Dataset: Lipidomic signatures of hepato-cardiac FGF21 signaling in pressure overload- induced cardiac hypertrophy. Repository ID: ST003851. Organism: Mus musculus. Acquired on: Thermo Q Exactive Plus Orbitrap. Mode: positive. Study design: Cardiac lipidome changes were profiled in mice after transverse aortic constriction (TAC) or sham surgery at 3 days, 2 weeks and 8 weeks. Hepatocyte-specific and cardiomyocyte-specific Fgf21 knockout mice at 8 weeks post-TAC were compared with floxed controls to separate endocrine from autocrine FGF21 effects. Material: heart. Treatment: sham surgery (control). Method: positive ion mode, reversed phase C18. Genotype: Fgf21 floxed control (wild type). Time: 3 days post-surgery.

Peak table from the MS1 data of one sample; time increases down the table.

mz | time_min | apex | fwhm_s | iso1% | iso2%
195.1225 | 12.05 | 1.5e5 | 9 | - | -
337.2730 | 12.12 | 1.4e5 | 12 | - | -
185.9832 | 12.12 | 1.0e5 | 294 | - | -
652.5875 | 12.13 | 1.1e5 | 11 | 47 | -
838.6319 | 12.15 | 9.4e5 | 20 | 52 | -
631.4699 | 12.15 | 4.3e5 | 10 | 40 | -
313.2732 | 12.15 | 2.2e5 | 14 | 19 | -
638.5719 | 12.15 | 2.0e5 | 10 | 46 | -
575.5037 | 12.15 | 1.2e5 | 12 | 46 | -
694.6347 | 12.15 | 8.7e4 | 11 | 50 | -
860.6137 | 12.15 | 8.5e4 | 19 | 53 | -
753.5603 | 12.23 | 1.6e5 | 18 | - | -
672.5563 | 12.23 | 7.0e4 | 9 | - | -
720.5547 | 12.24 | 1.6e6 | 13 | 41 | 11
742.5362 | 12.24 | 2.3e5 | 15 | 44 | -
804.5903 | 12.24 | 2.2e5 | 15 | 53 | -
864.6476 | 12.25 | 3.7e5 | 24 | 52 | 18
764.5197 | 12.27 | 7.3e4 | 18 | - | -
872.6851 | 12.30 | 7.6e4 | 33 | - | -
774.5400 | 12.31 | 8.2e4 | 19 | - | -
822.5384 | 12.37 | 7.3e4 | 14 | - | -
778.5754 | 12.38 | 1.3e6 | 15 | 49 | 10
195.1226 | 12.38 | 1.4e5 | 16 | - | -
800.5567 | 12.40 | 2.2e5 | 15 | 52 | -
799.6409 | 12.41 | 7.5e4 | 37 | - | -
657.4857 | 12.45 | 6.3e5 | 12 | 47 | 7
664.5875 | 12.45 | 4.7e5 | 10 | 43 | 11
337.2730 | 12.45 | 1.8e5 | 12 | - | -
339.2889 | 12.45 | 1.7e5 | 13 | 22 | -
601.5194 | 12.45 | 1.6e5 | 12 | 45 | -
619.5299 | 12.45 | 1.6e5 | 10 | 47 | -
663.5659 | 12.45 | 8.7e4 | 11 | - | -
778.6163 | 12.46 | 3.1e5 | 12 | 51 | 16
678.6032 | 12.46 | 3.1e5 | 9 | 42 | -
720.6504 | 12.46 | 2.0e5 | 10 | 49 | -
1233.0713 | 12.46 | 9.5e4 | 9 | 83 | -
706.6347 | 12.46 | 8.1e4 | 10 | - | -
614.5488 | 12.48 | 1.2e6 | 11 | 43 | 8
756.6353 | 12.48 | 3.0e5 | 11 | 49 | 13
738.6241 | 12.48 | 7.9e4 | 11 | 48 | -
775.6602 | 12.48 | 7.8e4 | 17 | - | -
665.6554 | 12.48 | 7.3e4 | 10 | - | -
182.1902 | 12.48 | 6.9e4 | 199 | - | -
650.6197 | 12.49 | 6.9e5 | 12 | 44 | -
679.6714 | 12.49 | 5.0e5 | 11 | 42 | 10
693.6871 | 12.49 | 4.1e5 | 11 | 44 | -
651.6399 | 12.49 | 1.6e5 | 11 | 46 | -
630.5224 | 12.49 | 8.5e4 | 12 | - | -
195.1226 | 12.50 | 1.5e5 | 3 | - | -
636.6038 | 12.51 | 5.2e5 | 12 | 42 | 11
808.5861 | 12.52 | 2.6e5 | 17 | 53 | -
702.5670 | 12.52 | 1.6e5 | 10 | 51 | -
730.5985 | 12.52 | 1.1e5 | 10 | 59 | -
744.6142 | 12.52 | 7.1e4 | 10 | 53 | -
754.5752 | 12.54 | 4.6e5 | 16 | 45 | 11
783.6360 | 12.54 | 7.6e4 | 18 | 52 | -
761.6539 | 12.55 | 5.4e5 | 17 | 48 | 11
195.1226 | 12.57 | 1.3e5 | 6 | - | -
814.5970 | 12.62 | 1.0e5 | 10 | 46 | -
284.2062 | 12.63 | 7.9e4 | 158 | - | -
872.6534 | 12.65 | 9.2e4 | 21 | 51 | -
847.6902 | 12.65 | 7.2e4 | 16 | 50 | -
768.5521 | 12.66 | 1.1e6 | 16 | 43 | -
790.5340 | 12.66 | 3.1e5 | 17 | 45 | -
847.6411 | 12.66 | 1.0e5 | 20 | - | -
660.5570 | 12.66 | 9.9e4 | 13 | 41 | -
605.5509 | 12.66 | 9.1e4 | 15 | 52 | -
833.6744 | 12.66 | 8.4e4 | 16 | 59 | -
846.6370 | 12.71 | 1.8e5 | 39 | - | -
195.1227 | 12.71 | 1.5e5 | 7 | - | -
213.1904 | 12.75 | 6.8e4 | 64 | - | -
225.2089 | 12.80 | 2.3e5 | 83 | - | -
211.1934 | 12.82 | 2.0e5 | 78 | - | -
239.2245 | 12.82 | 1.0e5 | 81 | - | -
767.5792 | 12.82 | 7.8e4 | 22 | - | -
227.2060 | 12.83 | 8.5e4 | 66 | - | -
614.5483 | 12.94 | 1.0e5 | 9 | - | -
833.6054 | 12.94 | 8.9e4 | 10 | - | -
667.5274 | 12.94 | 6.9e4 | 10 | - | -
592.5666 | 12.96 | 4.9e5 | 9 | 40 | -
650.6197 | 12.96 | 8.7e4 | 8 | - | -
796.5854 | 12.97 | 7.0e5 | 13 | 53 | -
574.5558 | 12.97 | 2.6e5 | 10 | 47 | -
793.6123 | 12.97 | 2.5e5 | 11 | 54 | -
869.6764 | 12.97 | 2.1e5 | 12 | 65 | -
855.6606 | 12.97 | 1.3e5 | 10 | 62 | -
1333.8327 | 12.97 | 1.1e5 | 8 | 61 | -
822.6541 | 12.97 | 7.5e4 | 11 | - | -
856.6808 | 12.99 | 3.6e5 | 11 | 62 | 19
870.6966 | 12.99 | 2.2e5 | 11 | 67 | -
828.6497 | 12.99 | 2.1e5 | 11 | 64 | -
898.7282 | 12.99 | 1.8e5 | 11 | 76 | -
195.1226 | 12.99 | 1.4e5 | 121 | - | -
818.5676 | 12.99 | 1.3e5 | 13 | - | -
912.7434 | 12.99 | 1.2e5 | 11 | 63 | -
636.5563 | 13.01 | 1.4e5 | 23 | 42 | -
795.6346 | 13.02 | 1.7e6 | 12 | 51 | 12
644.5975 | 13.02 | 2.0e5 | 6 | 43 | -
696.6497 | 13.02 | 1.8e5 | 11 | 51 | -
626.5867 | 13.02 | 1.0e5 | 6 | - | -
